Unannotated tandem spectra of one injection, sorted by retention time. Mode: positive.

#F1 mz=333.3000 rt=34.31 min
     Mass Intensity
  154.939       100
  116.049        59
  301.090        57
   89.032        49
   56.955        27
  148.972        24
  134.023        23
   71.050        20
  109.072        16
  255.009        16
  287.014        15
  158.950        15
  245.865        15
  122.938        13
  227.022        13
  134.985        13
  111.962        13
  180.996        12
  288.008        12
   98.974        11
  200.942        10
  145.125         9
  189.105         9
  139.130         9
  203.241         9
   97.985         9
  132.986         9
   54.901         8
   80.917         8
  201.999         8
  100.894         8
  210.212         8
  104.878         8
  121.155         8
  315.158         8
   95.087         7

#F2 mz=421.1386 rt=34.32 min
     Mass Intensity
  204.909       100
   59.913        78
  188.945        77
  344.003        77
  215.007        70
  375.155        53
  118.935        49
  138.967        45
  389.151        31
  341.150        27
  403.012        21
  225.011        19
  150.038        19
  357.155        19
  329.159        18
  303.268        18
  221.233        18
  102.018        18
  233.060        17
  129.098        17
  250.016        17
  150.841        16
  359.128        16
  361.122        15
  362.030        14
  307.089        14
  119.981        13
  297.087        13
  325.197        12
  214.220        12
  274.083        12
  217.011        12
  181.218        12
  347.128        11
  292.169        11
  340.104        11

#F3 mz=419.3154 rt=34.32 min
     Mass Intensity
  148.968       100
   70.911        19
   84.980        13
   56.929        10
  119.000         8
  201.084         7
  401.254         5
  359.148         5
  327.021         4
  355.192         4

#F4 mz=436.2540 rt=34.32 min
     Mass Intensity
  201.047       100
  128.980        44
  146.981        36
  111.091        21
  183.079        18
  100.982         9
  143.058         7
  269.223         6
  404.195         5
  139.089         5
  149.133         4
  337.111         4
  419.135         4

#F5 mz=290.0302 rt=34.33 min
     Mass Intensity
  288.020       100
  269.996        34

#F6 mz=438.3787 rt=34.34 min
     Mass Intensity
   88.935       100
  132.996        64
   71.002        30
   85.048        21
   56.916        18
  139.041        15
  176.931        15
  239.015        10
  151.016         9
  357.137         7
  227.069         7
  140.090         6
  406.048         5
  421.372         5
   87.058         5
  111.035         4
  361.182         4
  194.994         4

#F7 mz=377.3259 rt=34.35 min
     Mass Intensity
  319.080       100
   88.059        81
   88.957        62
   70.993        45
  345.211        44
  359.089        40
  317.051        33
  230.027        33
  148.912        31
   69.905        29
  284.937        28
   97.022        28
  111.098        27
  122.878        27
   56.938        24
  138.894        24
  313.180        22
  163.110        21
  166.126        20
  108.966        19
  154.998        19
  132.878        19
  234.039        18
  331.171        18
  213.028        16
  159.056        16
  255.050        15
  161.065        15
  263.182        15
  333.049        15
  272.053        15
  219.107        14
  207.034        14
  153.016        14
  315.200        14
  203.166        14

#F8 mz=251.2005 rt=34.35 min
     Mass Intensity
  219.044       100
   95.042        80
  191.025        51
  104.928        47
   56.935        42
  132.982        38
  140.936        38
  118.984        35
  236.931        35
   80.985        35
   66.941        33
  122.883        33
   83.020        29
  233.104        24
  207.030        23
  205.224        22
  109.056        22
   93.049        21
   68.902        21
  145.012        21
  135.115        20
  177.088        19
   76.919        19
  174.949        17
  148.920        17
  146.909        17
  124.981        15
  162.945        14
  159.138        14
  189.053        14
  121.067        13
  153.013        11
  223.062        11
  107.098        10
  137.042        10
  154.979        10

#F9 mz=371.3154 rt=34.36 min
     Mass Intensity
  128.977       100
  111.036        58
  101.016        49
  268.207        41
  147.046        35
  353.135        26
   56.912        22
  123.069        21
  121.123        19
  114.912        16
  335.901        15
  339.059        15
  321.195        14
  139.048        13
   71.042        13
  228.096        11
  233.103        11
  108.892        10
  100.052        10
  293.027        10
  209.998         9
  225.070         9
   96.945         9
  142.997         9
  265.245         9
  311.103         8
  279.027         8
  295.169         8
   82.986         8
  127.006         8
  196.903         7
  223.039         7
   87.056         7
  137.063         7
  182.047         7
  262.916         7

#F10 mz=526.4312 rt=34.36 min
     Mass Intensity
   89.035       100
  133.028        92
  227.176        62
  214.183        31
  139.017        22
   70.978        21
  315.247        19
  427.230        17
  295.054        16
  409.720        16
  176.929        16
   84.955        14
  277.186        13
  117.083        12
  195.176        12
  494.345        12
   87.117        12
  241.050        12
  259.118        12
  445.238        11
  210.827        11
  178.168        11
  116.099        10
  170.903        10
  211.891        10
  229.243        10
  100.905         9
   73.013         9
  446.414         9
  169.950         9
  135.950         9
  237.228         8
  359.446         8
  402.848         8
  183.004         8
  405.924         7

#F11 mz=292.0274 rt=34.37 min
     Mass Intensity
  290.018       100
  271.951        34

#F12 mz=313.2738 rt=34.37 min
     Mass Intensity
   90.941       100
  148.916        65
   80.946        14
  109.010        13
   95.059        12
   97.075        10
   83.072        10
   56.892         9
   70.948         8
   68.953         8
  123.026         6
   84.981         6
  137.068         5
   66.934         4
  121.024         4

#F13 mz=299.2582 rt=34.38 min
     Mass Intensity
  109.055       100
   95.080        90
   81.048        83
   96.974        74
   82.990        72
   84.909        60
   69.002        59
  268.266        58
  146.935        47
  121.102        44
  123.069        43
   66.929        39
  119.019        36
   98.996        33
  111.089        32
  141.096        31
  137.102        29
  104.956        25
  163.065        25
  267.011        25
  133.144        25
  280.967        24
  134.968        24
  149.127        24
  221.239        24
  125.145        23
  129.048        22
  245.133        20
  179.119        20
  207.068        19
   92.970        19
  282.122        17
  155.002        17
  211.142        17
  239.130        16
  197.049        16

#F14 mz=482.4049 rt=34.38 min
     Mass Intensity
   89.032       100
  133.014        78
  227.072        34
  177.122        24
   84.963        24
  285.228        21
   56.894        18
  138.894        18
   70.925        17
  429.162        15
  329.125        13
  195.042        12
  418.032        12
  283.151        12
   82.956        11
  169.046        11
  383.118        10
  184.004         8
  136.071         8
  163.069         7
  229.162         7
  282.150         7
  247.837         7
   97.083         7
  213.004         7
  322.388         7
  323.189         7
   72.971         7
  202.945         6
  221.123         6
  365.100         6
  135.059         6
  109.067         6
  211.168         6
  225.110         5
  204.850         5

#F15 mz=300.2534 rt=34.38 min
     Mass Intensity
   70.973       100
  300.250        86
   84.995        68
   96.945        54
   68.964        42
   82.934        40
   81.007        39
  210.217        35
  247.108        35
   95.054        33
  109.017        33
  111.076        30
  135.036        30
  121.053        29
  149.057        26
  107.129        26
  138.959        21
  125.129        20
   92.992        18
  163.047        18
  268.131        18
   54.929        16
  282.156        15
  104.992        15
  219.013        14
  205.146        13
  167.121        13
  137.024        13
  265.206        13
  191.140        12
  177.168        11
  120.039        11
  165.126        11
  254.128        10
  240.079        10
  192.902        10

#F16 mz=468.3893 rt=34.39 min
     Mass Intensity
   89.065       100
  132.921        73
  271.289        52
  197.146        41
   70.993        31
  433.116        28
  236.954        23
   84.938        21
  217.062        20
  138.925        20
  177.076        19
  351.182        19
  295.168        17
  255.038        15
  103.019        15
  387.114        15
  266.149        13
  108.990        13
  404.302        13
  415.262        13
   97.028        12
  373.061        12
  408.166        11
  450.123        11
  257.043        11
  157.117        11
  103.981        11
  436.397        10
  376.220        10
  235.029        10
  208.834        10
  369.267        10
  333.311        10
   94.928        10
  235.986         9
  109.892         9

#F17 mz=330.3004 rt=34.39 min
     Mass Intensity
   94.987       100
  109.066        92
   80.916        67
   97.071        67
   83.076        67
   91.080        59
  149.004        52
  123.143        50
  111.093        49
   56.949        44
  137.129        44
   68.978        42
  245.215        41
   71.064        35
  121.087        34
  235.154        34
  163.082        33
  141.030        32
  253.168        30
  150.908        29
  135.028        29
  155.043        28
  161.141        27
  133.038        26
  175.154        26
  127.004        25
   67.013        24
  299.138        24
  224.966        23
  147.087        23
  110.030        22
  263.046        22
  112.979        21
   84.977        21
   99.028        21
  165.064        20

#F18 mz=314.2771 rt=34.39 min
     Mass Intensity
   90.951       100
  148.922        68
   92.056        64
  149.961        54
   56.907        33
   71.025        29
  282.153        21
   85.031        21
   97.069        19
   83.029        19
   95.127        19
  109.065        18
  123.073        17
   81.057        17
  254.175        16
   71.915        14
  152.035        13
  164.978        12
  279.199        12
  222.002        12
  135.033        11
  127.944        11
  137.141        11
   86.063        10
  136.080        10
  236.072         9
  192.817         9
  233.051         9
  237.089         9
  112.960         9
  264.820         9
   82.046         9
  238.171         8
  182.048         8
  190.021         8
  156.991         8

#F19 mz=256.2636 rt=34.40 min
     Mass Intensity
  210.030       100
   87.928        98
  195.978        77
  102.073        77
  224.048        74
  181.938        49
   73.940        45
  178.047        43
  221.016        39
  227.926        39
  116.074        35
  110.875        34
  163.895        33
   97.020        31
  203.021        30
   83.004        30
  226.050        30
  179.136        27
   95.085        25
  237.975        23
  109.056        22
  149.098        21
  239.080        20
  241.000        20
  214.016        20
  110.042        19
   68.957        18
  132.970        17
   81.034        17
   96.050        17
  150.097        16
  242.135        16
  139.033        15
  106.985        15
   71.073        14
   93.127        14

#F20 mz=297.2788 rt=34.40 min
     Mass Intensity
  107.134       100
   68.942        87
   95.043        84
  121.046        84
  204.979        83
  265.019        63
  149.062        59
  109.000        58
   97.004        58
   83.026        57
   80.989        54
  232.957        53
  134.971        49
  111.044        48
   93.020        42
  237.045        40
  251.047        39
  123.015        38
  279.158        37
   70.963        36
  261.264        33
  283.071        32
  164.921        32
  179.010        30
  163.011        28
  133.071        28
  144.993        27
  151.038        27
   66.887        26
  255.161        26
  155.043        26
  115.017        26
  137.100        25
  177.199        25
  192.995        25
  159.095        25

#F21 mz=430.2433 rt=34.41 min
     Mass Intensity
  216.042       100
  123.027        13
  158.975        11

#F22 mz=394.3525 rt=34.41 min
     Mass Intensity
   88.937       100
  132.981        51
   84.982        20
  195.118        17
  362.109        11
  138.961         9
  151.051         9
   97.072         7
  177.039         7
  107.023         6
  110.951         5
  359.187         4

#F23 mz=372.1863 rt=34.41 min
     Mass Intensity
  102.938       100
  146.990        17
  132.966        13
  131.006         8
   86.958         8
   88.881         6
   58.970         6
  121.024         5
  207.093         5

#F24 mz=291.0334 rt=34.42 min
     Mass Intensity
  289.044       100
  270.969        36
  259.089         6
  250.944         5
  161.092         4

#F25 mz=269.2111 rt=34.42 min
     Mass Intensity
   56.908       100
  155.078        57
  222.977        51
   85.026        50
   80.990        46
  133.090        43
  149.095        39
  109.082        38
  121.028        35
   95.035        34
  107.106        34
  135.029        30
   83.049        30
  237.037        28
   96.994        28
  123.029        26
   67.040        24
   68.897        24
   92.956        20
  205.042        20
  141.077        19
  153.054        18
  110.027        17
   90.994        17
  104.985        16
  208.920        16
  111.079        15
  125.101        15
  177.061        14
  251.156        14
   70.984        13
  145.003        13
  151.040        13
  191.076        13
  178.967        13
  139.090        12

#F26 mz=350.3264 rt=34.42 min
     Mass Intensity
   88.932       100
  151.065        27
  318.162        27
   56.946        26
  132.951        25
   85.023        18
  306.122        13
  332.189        11
  290.089         9
  107.017         7
  241.001         7
  269.280         7
  135.019         6
  333.108         6
  336.181         5
  227.146         5
  233.003         5
  176.162         5
  304.135         4
  148.935         4
   86.968         4
  156.998         4
   97.082         4
  251.235         4

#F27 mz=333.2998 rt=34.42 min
     Mass Intensity
  154.928       100
  115.966        82
   88.968        53
  301.111        40
  315.062        29
   56.907        28
  134.997        16
   80.893        16
  109.081        16
  133.031        15
  170.931        15
  101.059        15
  200.863        14
  155.947        13
   98.028        13
  291.345        13
  158.965        13
  241.038        12
  189.006        12
  156.970        12
  183.093        12
   95.048        11
  212.922        11
  269.131        11
  127.132        11
  251.010        10
  255.136        10
  106.110        10
  243.074        10
   85.022        10
   69.006         9
  273.024         9
  226.039         9
  219.162         9
  172.977         8
  199.188         8

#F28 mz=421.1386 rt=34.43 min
     Mass Intensity
  421.139       100
  205.072        15
  343.918        13
  138.888        12
  189.020        10
   59.905         9
  214.982         7
  375.090         7
  233.050         7
   57.931         5
  403.153         4
  389.142         4
  263.097         4
  120.102         3
  101.956         3
   69.930         3
  119.053         3
  316.281         3
  149.913         3
  361.978         2
  128.967         2
  265.283         2
  114.985         2
  133.054         2
  216.948         2
  322.201         2
  359.701         2
  174.948         2
  333.970         2
  377.185         2
  333.103         2
  372.141         2
  150.907         2
  120.996         2
  156.871         2
  371.184         2

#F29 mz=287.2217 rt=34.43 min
     Mass Intensity
   56.974       100
  107.000        91
  149.011        87
  120.994        84
   96.975        82
   68.952        77
  135.049        74
   95.048        74
   85.021        71
  270.130        70
  111.020        66
  195.111        58
  133.065        56
   80.990        53
  229.064        53
  223.089        53
  108.990        52
  177.144        38
  255.005        37
  227.100        37
  187.079        36
   93.111        33
  163.003        29
   98.977        28
  159.013        28
  153.056        27
  123.154        27
  269.077        27
  226.204        26
  182.936        25
  189.006        25
  208.028        24
  145.007        23
  224.994        22
  185.130        22
  147.051        21

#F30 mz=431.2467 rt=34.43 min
     Mass Intensity
  216.073       100
  217.081        94
  139.028        19
  123.034        16
  159.067        11
  124.055         8
  242.094         7
  243.012         7
   98.899         6
  160.025         6
  413.261         5
  114.956         5
  399.166         5
  113.099         5
  307.952         4

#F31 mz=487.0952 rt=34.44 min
     Mass Intensity
  139.988       100
  243.047        90
  214.996        78
  197.157        36
  138.964        31
  167.842        30
  198.209        23
  168.883        22
  396.217        16
  411.120        15
  111.942        15
  202.773        13
  210.993        13
  279.303        13
  120.983        12
  142.182        12
  251.050        11
  122.901        11
  455.031        11
  303.072        11
  136.036        11
  353.128        11
  437.368        10
  299.898        10
  423.207        10
  254.963        10
  149.055         9
  407.079         9
  410.178         9
  344.304         9
  274.028         9
  292.913         8
  192.111         8
  469.444         8
  134.934         8
  126.973         8

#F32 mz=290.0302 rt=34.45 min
     Mass Intensity
  288.054       100
  270.084        33

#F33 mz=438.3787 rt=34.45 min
     Mass Intensity
   88.986       100
  132.969        73
  138.988        37
   71.003        28
   85.008        17
   56.918        16
  238.863        13
  140.106        11
  177.016        10
  150.957         9
  339.080         8
  374.104         6
  121.056         6
  201.099         6
  403.242         6
  193.123         6
   99.050         5
  406.258         5
  117.128         5
  301.861         5
  378.153         4
   83.052         4
  194.991         4
  385.063         4
  212.978         4

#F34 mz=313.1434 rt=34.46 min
     Mass Intensity
   90.953       100
  148.871        65
   94.959        10
  108.999         7
   68.983         6
   83.038         6
   56.897         6
   81.058         6
   70.960         6
   97.004         5

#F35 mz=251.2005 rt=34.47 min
     Mass Intensity
  218.970       100
   94.997        85
  104.890        84
  191.010        72
  232.987        62
   80.964        44
  162.999        44
   82.995        43
  108.983        42
  121.093        40
  107.023        36
  122.976        34
   68.964        34
   67.030        32
  136.061        32
  236.970        32
   93.078        29
  132.971        27
   90.998        25
  158.978        24
  150.922        24
  147.108        23
  161.073        20
  186.996        20
  205.023        20
  119.009        19
  174.931        19
  138.948        18
  145.082        17
  135.039        15
   78.945        14
  137.167        14
  175.847        14
  173.126        13
  134.079        12
  223.061        11

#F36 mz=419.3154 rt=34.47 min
     Mass Intensity
  148.936       100
   70.932        19
   85.046        15
  118.915         7
  110.924         7
  387.110         7
  146.924         6
  129.001         6
  139.067         6
  101.072         5
  401.260         5
  369.151         5
  159.044         5
  201.196         5
  342.259         4

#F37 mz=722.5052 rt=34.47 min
     Mass Intensity
  291.117       100
   88.957        69
  132.999        58
  165.005        49
  247.238        43
  147.144        26
  268.289        26
   84.936        22
  317.292        20
  369.952        18
  206.015        16
  306.202        15
  120.939        14
  419.408        14
  399.089        13
  149.090        13
  146.011        12
  393.332        11
  107.101        11
   73.010        11
  207.933        11
  387.283        11
  442.325        10
  135.115        10
  152.891        10
  222.887        10
  321.047         9
  540.259         9
  395.022         9
  196.958         9
  191.937         8
  454.983         8
  484.364         8
  175.121         8
  261.078         8
  528.119         7

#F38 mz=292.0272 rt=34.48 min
     Mass Intensity
  290.004       100
  272.035        33

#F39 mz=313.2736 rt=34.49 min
     Mass Intensity
   91.005       100
  148.917        52
  109.132        12
   94.982        12
   56.937        10
   68.945        10
   81.068        10
   97.062         9
  123.016         9
   82.944         8
   85.052         6
   70.923         6
  146.993         6
  133.022         6
  137.000         5
  111.058         4
  135.071         4

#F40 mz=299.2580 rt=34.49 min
     Mass Intensity
   68.994       100
   80.986        99
   95.091        84
  268.136        82
   83.059        73
  109.020        72
   85.050        59
   70.984        54
   97.033        52
  137.051        51
  123.084        40
  161.118        36
   92.937        35
  147.008        32
   66.888        32
  107.042        30
  104.948        28
  111.001        28
  129.000        27
  174.975        27
  132.979        26
  211.097        26
  121.097        25
  119.051        24
  253.119        23
  234.851        22
  281.064        22
  282.209        22
  239.063        21
  113.121        21
  125.088        20
  145.025        20
  165.078        20
  266.987        19
  203.132        18
  196.960        18

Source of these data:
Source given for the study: grassland soil
Mass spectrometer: Orbitrap Fusion
Preparation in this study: Soil extracted with water; analysed by LC-MS on an Orbitrap Fusion.
Study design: Water extract of grassland soil from a prairie biological station was analysed by LC-MS as a tutorial dataset.
Setting: prairie grassland
Extract: water
Method: Orbitrap Fusion
Material: soil
Study: Konza Prairie soil LCMS analysis
Repository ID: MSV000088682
